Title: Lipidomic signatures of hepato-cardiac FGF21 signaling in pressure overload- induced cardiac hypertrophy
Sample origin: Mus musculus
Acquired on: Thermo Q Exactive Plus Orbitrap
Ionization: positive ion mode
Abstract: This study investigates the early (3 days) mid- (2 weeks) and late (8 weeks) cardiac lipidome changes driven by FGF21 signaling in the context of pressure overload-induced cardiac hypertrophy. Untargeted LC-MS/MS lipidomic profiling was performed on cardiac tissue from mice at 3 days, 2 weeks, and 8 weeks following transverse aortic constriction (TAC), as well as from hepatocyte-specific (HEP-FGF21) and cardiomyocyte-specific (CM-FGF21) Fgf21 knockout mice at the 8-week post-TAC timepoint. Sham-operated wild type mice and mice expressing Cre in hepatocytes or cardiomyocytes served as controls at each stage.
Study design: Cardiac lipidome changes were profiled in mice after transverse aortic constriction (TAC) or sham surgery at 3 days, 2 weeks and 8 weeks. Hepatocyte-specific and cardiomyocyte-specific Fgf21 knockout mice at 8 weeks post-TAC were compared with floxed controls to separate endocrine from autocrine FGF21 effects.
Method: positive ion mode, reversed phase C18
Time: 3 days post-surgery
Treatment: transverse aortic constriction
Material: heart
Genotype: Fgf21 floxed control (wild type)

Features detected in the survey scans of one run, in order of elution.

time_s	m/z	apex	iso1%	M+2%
1140	176.139	1.9e5	-	-
1140	228.268	1.7e5	-	-
1140	256.300	1.3e5	-	-
1140	312.362	1.0e5	-	-
1140	251.196	1.0e5	-	-
1140	251.233	7.9e4	-	-
1142	231.218	1.4e6	12	-
1142	202.192	1.3e6	-	-
1142	262.249	6.2e5	-	-
1142	305.148	6.1e5	-	-
1142	261.229	5.5e5	-	-
1142	217.202	3.4e5	-	-
1142	164.128	3.1e5	-	-
1142	213.207	2.7e5	-	-
1142	197.176	2.4e5	-	-
1142	307.144	2.3e5	-	-
1142	219.218	2.2e5	-	-
1142	215.223	2.0e5	-	-
1142	267.228	1.9e5	-	-
1142	265.145	1.5e5	-	-
1142	243.942	1.5e5	-	-
1142	261.131	1.1e5	-	-
1142	218.920	7.6e4	-	-
1142	290.219	7.0e4	-	-
1142	430.914	8.9e5	7	-
1142	362.926	7.8e5	6	-
1142	498.902	6.1e5	7	-
1142	566.890	5.0e5	8	-
1142	702.865	3.4e5	11	-
1142	634.877	3.2e5	-	-
1142	158.964	3.0e5	-	-
1142	157.109	2.6e5	-	-
1142	770.852	2.2e5	-	-
1142	242.925	1.7e5	-	-
1142	294.939	1.6e5	-	-
1142	204.220	1.5e5	-	-
1142	420.885	1.3e5	-	-
1142	160.181	1.2e5	-	-
1142	164.921	1.2e5	-	-
1142	208.087	1.1e5	-	-
1142	446.888	1.1e5	-	-
1142	378.900	1.0e5	-	-
1142	556.861	1.0e5	-	-
1142	352.898	1.0e5	-	-
1142	447.904	9.9e4	-	-
1142	157.134	9.8e4	-	-
1142	906.827	9.4e4	-	-
1142	624.849	8.7e4	-	-
1142	692.836	8.3e4	-	-
1142	379.917	8.0e4	-	-
1142	515.892	7.5e4	-	-
1142	583.880	7.3e4	-	-
1142	760.823	6.4e4	-	-
1142	651.867	6.1e4	-	-
1144	174.160	2.6e5	-	-
1144	172.094	1.7e5	-	-
1144	838.840	1.4e5	-	-
1144	179.035	9.3e4	-	-
1144	540.890	8.7e4	-	-
1144	275.118	6.5e4	-	-
1145	608.878	1.4e5	-	-
1145	156.150	6.4e4	-	-
1148	173.201	3.6e5	11	-
1148	186.197	1.4e5	-	-
1148	201.233	7.7e4	-	-
1148	266.259	7.4e4	-	-
1149	156.042	3.3e5	-	-
1150	304.894	6.4e4	-	-
1150	217.105	2.3e5	-	-
1153	335.163	2.2e5	-	-
1153	321.148	2.0e5	-	-
1153	379.014	1.7e5	-	-
1153	349.179	9.2e4	-	-
1155	262.238	6.3e4	-	-
1163	453.168	1.1e5	-	-
1167	195.123	1.3e5	-	-
1172	195.123	1.4e5	-	-
1178	195.123	1.5e5	-	-
1189	195.123	1.4e5	-	-
1194	195.123	1.5e5	-	-
